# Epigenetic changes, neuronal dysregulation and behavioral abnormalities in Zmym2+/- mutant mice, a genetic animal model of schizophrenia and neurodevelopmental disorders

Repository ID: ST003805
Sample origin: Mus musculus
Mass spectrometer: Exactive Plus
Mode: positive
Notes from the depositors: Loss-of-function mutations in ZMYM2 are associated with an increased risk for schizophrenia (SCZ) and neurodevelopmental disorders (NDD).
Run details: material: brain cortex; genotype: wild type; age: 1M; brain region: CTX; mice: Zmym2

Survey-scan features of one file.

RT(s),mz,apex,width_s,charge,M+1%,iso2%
275,494.324,4.3e5,5,1,28,-
275,492.389,2.6e5,3,1,31,-
275,536.415,9.7e4,3,1,36,-
275,287.198,7.3e4,3,-,-,-
275,470.253,5.3e5,3,1,28,-
275,475.209,3.6e5,3,1,33,-
275,355.284,2.3e5,5,1,20,-
275,466.374,1.0e5,5,-,-,-
275,250.214,9.8e4,3,-,-,-
275,491.182,8.3e4,2,1,28,-
275,509.416,7.7e4,3,-,-,-
276,321.240,5.4e5,5,1,20,-
276,299.258,5.9e5,5,1,17,-
276,360.362,3.8e5,3,1,28,-
276,281.247,3.2e5,5,1,22,-
276,253.252,1.1e5,5,-,-,-
276,502.347,1.3e5,2,2,77,-
276,524.361,1.2e5,4,2,70,-
276,263.237,1.1e5,5,-,-,-
277,480.335,2.7e5,4,2,56,-
277,394.329,9.8e4,4,-,-,-
277,228.232,6.1e5,5,1,17,-
277,340.284,5.6e5,4,1,23,-
277,337.273,1.3e5,5,-,-,-
277,942.636,8.1e4,4,1,60,-
277,375.250,5.5e5,3,-,-,-
277,436.308,4.9e5,4,2,53,-
277,854.583,4.7e5,3,1,47,14
277,371.162,4.0e5,3,1,23,-
277,724.510,3.8e5,3,-,-,-
277,768.536,2.6e5,3,-,-,-
277,392.287,2.6e5,97,-,-,-
277,474.309,9.6e4,4,-,-,-
278,330.300,4.5e5,6,1,21,-
278,349.180,3.7e5,3,1,24,-
278,411.322,3.5e5,3,1,28,-
278,898.609,1.7e5,3,1,57,-
278,354.336,1.2e5,5,1,35,-
278,407.277,7.5e4,5,-,-,-
278,353.268,6.7e5,3,1,25,-
278,392.784,1.2e5,3,-,-,-
278,315.180,7.6e4,3,-,-,-
278,463.303,3.2e5,4,-,-,-
278,352.282,2.5e5,3,-,-,-
278,455.348,1.6e5,3,1,29,-
278,456.140,1.4e5,3,-,-,-
278,313.237,1.3e5,14,1,21,-
278,376.254,1.2e5,4,-,-,-
278,428.337,6.2e5,3,1,27,-
278,271.154,3.3e5,3,1,18,-
278,507.329,2.1e5,3,-,-,-
278,516.389,1.3e5,3,1,43,-
278,437.311,9.1e4,2,-,-,-
278,236.059,8.5e4,77,-,-,-
278,440.268,8.3e4,3,-,-,-
278,725.513,7.5e4,3,-,-,-
279,419.276,5.3e5,3,1,27,-
279,472.363,4.5e5,4,1,28,-
279,399.217,1.1e5,3,-,-,-
279,551.355,9.1e4,4,1,41,-
279,239.071,8.8e4,20,-,-,-
279,578.276,7.5e4,3,-,-,-
279,377.235,3.6e5,3,1,22,-
279,485.347,3.2e5,3,1,35,-
279,374.253,3.0e5,3,-,-,-
279,269.138,2.7e5,3,1,16,-
279,417.330,1.3e5,2,-,-,-
279,464.306,9.9e4,3,-,-,-
279,529.373,8.5e4,5,-,-,-
279,508.332,7.2e4,3,-,-,-
279,422.289,1.2e5,6,-,-,-
280,520.340,1.6e5,3,1,46,-
280,398.363,2.1e5,5,1,35,-
281,482.324,1.2e5,3,1,34,-
281,236.084,7.4e4,5,-,-,-
281,236.062,7.1e4,3,-,-,-
281,415.212,2.3e5,4,1,24,-
281,410.257,2.2e5,3,1,21,-
281,590.321,2.0e5,3,1,32,-
281,405.263,9.1e4,6,-,-,-
281,385.154,2.0e5,3,1,31,-
281,394.316,8.6e4,3,-,-,-
281,394.214,2.1e5,3,1,24,-
281,363.171,1.7e5,3,1,25,-
281,421.225,1.4e5,3,1,27,-
281,343.284,9.0e4,3,-,-,-
281,325.162,7.1e4,3,-,-,-
282,548.275,4.0e5,3,1,29,-
282,566.321,2.6e5,3,1,33,-
282,485.290,2.5e5,3,1,38,-
282,570.256,2.4e5,3,1,26,-
282,507.272,2.3e5,4,1,32,-
282,270.279,9.1e4,3,-,-,-
282,315.253,8.5e4,5,-,-,-
282,385.273,7.8e4,3,-,-,-
282,516.332,1.2e5,4,1,43,-
282,399.271,9.9e4,3,-,-,-
282,311.294,2.8e5,4,1,19,-
282,358.331,1.9e5,3,1,21,-
282,337.235,1.2e5,3,-,-,-
282,655.233,8.9e4,3,-,-,-
282,402.321,8.2e4,5,-,-,-
283,524.274,1.8e5,3,1,28,-
283,546.257,9.8e4,3,1,40,-
283,316.284,4.2e5,5,1,26,-
283,339.289,1.6e5,5,-,-,-
283,331.260,1.4e5,3,-,-,-
283,309.240,1.3e5,6,-,-,-
283,439.342,7.2e4,12,-,-,-
284,269.247,2.7e5,6,-,-,-
284,273.257,1.7e5,3,-,-,-
284,456.368,1.7e5,24,-,-,-
284,395.315,8.3e4,8,-,-,-
284,440.373,1.0e5,10,-,-,-
284,314.268,1.0e5,3,-,-,-
285,307.261,1.1e5,6,-,-,-
285,328.320,3.9e5,3,1,27,-
285,350.303,2.4e5,4,1,25,-
285,393.222,1.2e5,3,-,-,-
285,245.132,1.1e5,53,-,-,-
285,243.231,9.3e4,3,-,-,-
285,267.268,8.4e4,5,-,-,-
285,401.220,7.6e4,3,-,-,-
285,410.212,3.3e5,3,1,20,-
285,229.216,2.9e5,3,1,17,-
285,387.205,1.0e5,3,1,29,-
285,310.310,9.2e4,3,-,-,-
285,489.173,7.3e4,2,-,-,-
285,283.310,2.7e5,3,1,19,-
286,521.343,1.6e5,3,1,27,-
286,495.190,9.0e4,3,-,-,-
286,590.321,7.5e4,3,-,-,-
286,686.438,8.5e4,2,1,43,-
286,520.340,5.2e5,3,-,-,-
286,393.253,1.9e5,3,1,23,-
286,384.259,1.6e5,8,-,-,-
286,362.211,1.4e5,2,-,-,-
286,302.938,9.2e4,108,-,-,-
287,250.086,2.8e5,3,1,19,-
287,265.252,1.4e5,4,-,-,-
287,283.263,3.9e5,6,1,24,-
287,323.256,2.0e5,4,1,17,-
287,253.214,1.3e5,3,-,-,-
287,395.277,1.3e5,4,-,-,-
287,342.336,7.6e4,3,-,-,-
288,384.193,1.5e5,3,1,27,-
288,720.489,1.0e5,3,1,38,-
288,370.368,8.3e4,5,-,-,-
288,331.149,1.2e5,3,-,-,-
288,524.577,9.3e4,51,-,-,-
289,275.086,2.4e5,3,-,-,-
289,340.284,1.4e5,8,1,32,-
289,676.462,1.4e5,3,1,36,-
289,732.546,8.4e4,4,1,37,-
289,523.245,3.6e5,3,-,-,-
289,518.321,3.5e5,3,1,25,-
289,604.442,3.0e5,6,-,-,-
289,632.436,1.9e5,3,1,38,-
289,688.520,1.3e5,3,1,48,-
289,381.299,9.7e4,6,-,-,-
289,270.977,9.1e4,41,-,-,-
289,736.520,7.6e4,6,1,64,-
289,313.177,7.5e4,4,-,-,-
289,384.310,7.1e5,7,1,22,-
289,337.200,6.4e5,3,1,20,-
289,275.258,6.4e5,3,1,18,-
289,363.310,4.0e5,3,1,19,-
289,560.416,3.7e5,7,1,45,-
289,600.467,3.2e5,3,1,34,-
289,648.468,2.4e5,5,1,40,-
289,644.494,2.0e5,3,-,-,-
289,554.287,1.9e5,3,1,41,-
289,517.392,1.8e5,7,1,23,-
289,692.494,1.8e5,6,1,50,-
289,292.284,1.7e5,3,-,-,-
289,351.179,1.5e5,3,-,-,-
289,454.292,1.2e5,3,1,36,-
289,530.347,1.2e5,3,1,31,-
289,457.400,1.1e5,3,-,-,-
289,423.308,1.1e5,5,-,-,-
289,306.300,1.0e5,5,-,-,-
289,574.374,1.0e5,3,1,51,-
289,600.389,7.2e4,3,-,-,-
290,319.284,5.9e5,3,1,18,-
290,556.441,4.8e5,4,1,38,-
290,588.410,2.8e5,3,1,36,-
290,584.394,2.5e5,3,1,51,-
290,558.379,1.5e5,3,1,46,-
290,526.410,1.1e5,37,-,-,-
290,403.397,9.9e4,3,-,-,-
290,288.922,8.8e4,82,-,-,-
290,385.294,7.9e4,5,-,-,-
290,367.283,7.1e4,9,-,-,-
290,336.310,5.9e5,4,1,21,-
290,524.249,1.3e5,3,-,-,-
290,605.445,1.2e5,4,-,-,-
290,528.310,1.1e5,4,-,-,-
290,467.279,1.0e5,3,1,36,-
290,411.171,8.6e4,3,-,-,-
290,327.289,4.3e5,5,1,19,-
290,544.383,2.9e5,4,1,35,-
290,344.316,1.5e5,8,1,28,-
290,407.336,1.2e5,3,-,-,-
290,377.266,9.4e4,4,-,-,-
290,234.950,9.3e4,32,-,-,-
290,645.497,7.1e4,5,-,-,-
290,312.362,6.2e5,3,1,22,-
290,402.394,3.6e5,3,-,-,-
290,473.367,2.5e5,7,1,17,-
290,335.255,1.6e5,12,1,26,-
291,500.358,3.7e5,4,1,37,-
291,425.366,3.3e5,3,-,-,-
291,367.245,3.0e5,6,1,25,-
291,355.284,1.7e5,4,1,20,-
291,386.326,1.2e5,4,-,-,-
291,295.263,1.2e5,13,-,-,-
291,305.247,7.5e4,4,-,-,-
291,327.252,1.9e5,6,1,33,-
291,286.274,1.4e5,5,-,-,-
291,369.300,3.2e5,4,1,20,-
291,530.288,7.9e4,3,-,-,-
291,444.298,7.5e4,3,-,-,-
292,456.332,4.6e5,3,1,30,-
292,351.289,2.0e5,3,1,20,-
292,411.310,1.2e5,7,-,-,-
292,399.358,6.0e5,3,1,27,-
292,426.357,5.1e5,4,1,24,-
292,242.248,1.7e5,4,-,-,-
292,333.279,1.0e5,3,-,-,-
292,422.344,7.3e4,3,-,-,-
293,412.305,2.9e5,3,1,27,-
293,421.341,2.5e5,3,-,-,-
293,370.331,1.4e5,4,-,-,-
293,363.196,1.5e5,3,1,23,-
293,488.325,9.5e4,4,-,-,-
293,546.356,7.7e4,4,-,-,-
293,358.241,4.3e5,3,1,23,-
293,353.305,2.0e5,4,1,23,-
294,385.178,1.4e5,3,-,-,-
294,399.310,7.3e4,7,-,-,-
294,340.321,1.1e5,3,-,-,-
295,532.351,1.1e5,3,-,-,-
295,269.247,2.9e5,3,1,18,-
295,309.240,1.4e5,3,-,-,-
296,352.321,4.8e5,3,1,26,-
296,374.303,2.6e5,3,1,21,-
296,414.357,2.5e5,5,-,-,-
296,586.309,1.8e5,4,-,-,-
296,576.376,7.6e4,3,-,-,-
296,255.232,2.5e5,5,1,24,-
296,237.221,1.6e5,5,-,-,-
296,534.296,1.4e5,3,1,28,-
297,272.258,1.9e5,3,1,15,-
297,277.214,1.4e5,3,-,-,-
297,324.289,8.2e4,4,-,-,-
297,630.335,7.7e4,2,-,-,-
297,603.299,3.9e5,3,1,30,-
297,476.274,1.3e5,3,-,-,-
297,498.256,7.5e4,3,-,-,-
297,450.157,2.0e5,30,-,-,-
297,434.311,1.3e5,4,-,-,-
297,580.292,8.2e4,3,-,-,-
298,300.289,3.2e5,3,1,18,-
298,322.271,1.1e5,3,-,-,-
298,346.295,1.8e5,4,-,-,-
298,329.268,1.7e5,10,1,21,-
298,357.300,1.5e5,3,1,27,-
298,325.273,7.4e4,4,-,-,-
298,369.384,1.5e5,3,1,32,-
298,343.284,1.3e5,4,1,25,-
299,344.352,2.2e5,4,1,22,-
299,402.216,1.1e5,8,-,-,-
299,352.282,7.8e4,7,-,-,-
299,351.250,3.0e5,5,1,23,-
299,464.358,2.8e5,3,1,28,-
299,315.253,2.1e5,3,1,22,-
299,384.383,1.1e5,6,1,24,-
299,252.045,2.8e5,30,-,-,-
299,546.356,1.5e5,3,-,-,-
299,528.308,8.8e4,3,-,-,-
300,270.315,1.2e5,3,1,23,-
300,302.245,9.5e4,6,-,-,-
300,544.337,3.1e5,3,1,33,-
300,280.263,1.8e5,8,1,20,-
300,400.378,2.6e5,5,1,26,-
301,344.316,1.4e5,6,-,-,-
301,430.389,4.7e5,3,1,30,-
301,480.308,4.7e5,3,1,30,-
301,409.331,9.4e4,9,-,-,-
301,366.298,1.2e5,3,1,23,-
301,425.287,5.8e5,3,1,24,-
301,461.358,4.8e5,3,1,25,-
301,434.347,2.6e5,3,1,28,-
301,348.311,1.3e5,4,1,27,-
302,223.064,1.5e5,3,-,-,-
302,455.277,8.9e4,17,-,-,-
302,655.513,8.1e4,2,1,59,-
302,355.224,2.6e5,3,1,22,-
302,299.258,7.0e5,3,1,21,-
302,552.333,5.6e5,3,1,31,-
302,334.295,2.4e5,3,1,19,-
302,450.321,2.1e5,16,1,32,-
302,425.266,2.5e5,3,1,27,-
302,433.295,1.8e5,14,-,-,-
302,392.313,9.5e4,4,-,-,-
302,311.294,9.3e4,7,-,-,-
302,702.536,8.5e4,6,1,51,-
302,490.337,7.4e4,3,-,-,-
303,376.318,3.4e5,4,-,-,-
303,658.510,1.2e5,5,-,-,-
303,408.323,8.3e4,3,-,-,-
303,336.326,4.1e5,4,1,27,-
303,570.457,2.3e5,7,1,32,-
304,443.244,1.1e5,3,1,25,-
304,614.483,1.7e5,7,-,-,-
304,438.288,1.1e5,4,-,-,-
304,469.292,7.9e4,3,1,30,-
304,401.266,5.5e5,3,1,26,-
304,330.300,1.5e5,10,1,23,-
304,379.284,1.3e5,3,1,22,-
304,395.315,9.4e4,6,-,-,-
305,416.337,1.0e5,8,1,29,-
305,338.342,8.2e4,5,-,-,-
305,372.347,1.2e5,4,1,24,-
305,267.229,8.5e4,3,-,-,-
305,374.363,6.0e5,3,1,25,-
306,510.356,4.1e5,3,1,27,-
306,236.084,7.1e4,13,-,-,-
306,327.289,2.6e5,6,1,23,-
306,322.272,4.5e5,4,1,20,-
306,349.271,1.8e5,7,1,22,-
306,487.303,7.8e4,11,-,-,-
307,341.305,3.6e5,7,-,-,-
307,311.256,4.6e5,3,1,17,-
307,369.300,2.0e5,4,1,18,-
307,403.127,1.3e5,3,1,30,-
307,309.279,1.2e5,7,1,19,-
307,358.332,1.1e5,7,1,27,-
307,372.384,1.0e5,4,1,31,-
307,438.379,5.7e5,8,1,28,-
307,482.405,5.1e5,7,1,28,-
307,526.431,3.5e5,8,1,32,-
307,350.326,2.8e5,9,1,22,-
307,289.274,2.5e5,4,1,18,-
307,333.300,1.8e5,4,1,20,-
307,388.393,1.2e5,3,-,-,-
307,306.300,9.1e4,3,-,-,-
307,394.353,4.2e5,8,1,23,-
307,476.395,2.0e5,3,-,-,-
307,388.342,1.8e5,3,1,23,-
307,400.342,1.8e5,4,1,23,-
307,377.325,1.4e5,8,1,20,-
307,572.371,1.4e5,3,1,48,-
307,386.326,1.1e5,4,-,-,-
307,524.339,9.2e4,3,1,36,-
307,629.315,8.6e4,4,1,40,-
307,520.421,7.9e4,3,1,44,-
308,351.289,9.8e4,4,1,27,-
308,480.309,6.9e5,3,1,29,6
308,383.316,4.3e5,4,1,25,-
308,432.369,2.6e5,3,1,30,-
308,377.266,2.0e5,4,1,25,-
308,365.305,2.0e5,4,1,25,-
308,530.324,6.3e5,3,1,32,-
308,405.298,1.7e5,4,1,25,-
308,348.274,8.6e4,5,-,-,-
308,347.294,7.9e4,4,-,-,-
308,502.291,7.7e4,4,-,-,-
309,491.328,3.3e5,3,1,35,-
309,287.306,1.1e5,3,1,24,-
309,469.346,9.4e4,3,-,-,-
310,354.337,1.6e5,4,-,-,-
310,342.309,8.7e4,7,-,-,-
310,463.131,6.7e5,3,1,37,23
311,480.157,3.9e5,3,1,41,24
311,297.082,2.6e5,3,-,-,-
311,445.120,2.2e5,3,1,36,21
311,223.064,2.2e5,3,-,-,-
311,457.292,1.2e5,11,1,33,-
311,494.173,1.1e5,3,1,37,26
311,281.051,7.1e4,3,-,-,-
311,385.379,1.7e5,4,1,28,-
312,427.303,1.9e5,4,1,25,-
313,270.279,1.9e5,3,1,18,-
313,683.543,6.4e5,2,1,39,11
313,679.418,1.8e5,3,1,50,15
313,617.315,1.0e5,3,-,-,-
313,572.371,7.7e4,3,1,40,-
314,674.463,1.0e5,3,1,45,-
314,353.284,7.1e4,3,-,-,-
314,371.220,7.6e4,6,-,-,-
315,434.339,1.0e5,3,-,-,-
315,360.311,2.6e5,4,1,22,-
315,365.266,2.6e5,4,1,19,-
315,371.315,2.2e5,4,1,24,-
315,343.284,2.1e5,3,1,18,-
315,357.300,1.9e5,5,1,22,-
315,325.273,8.6e4,5,-,-,-
316,480.345,1.1e5,6,1,33,-
316,364.342,7.3e4,3,-,-,-
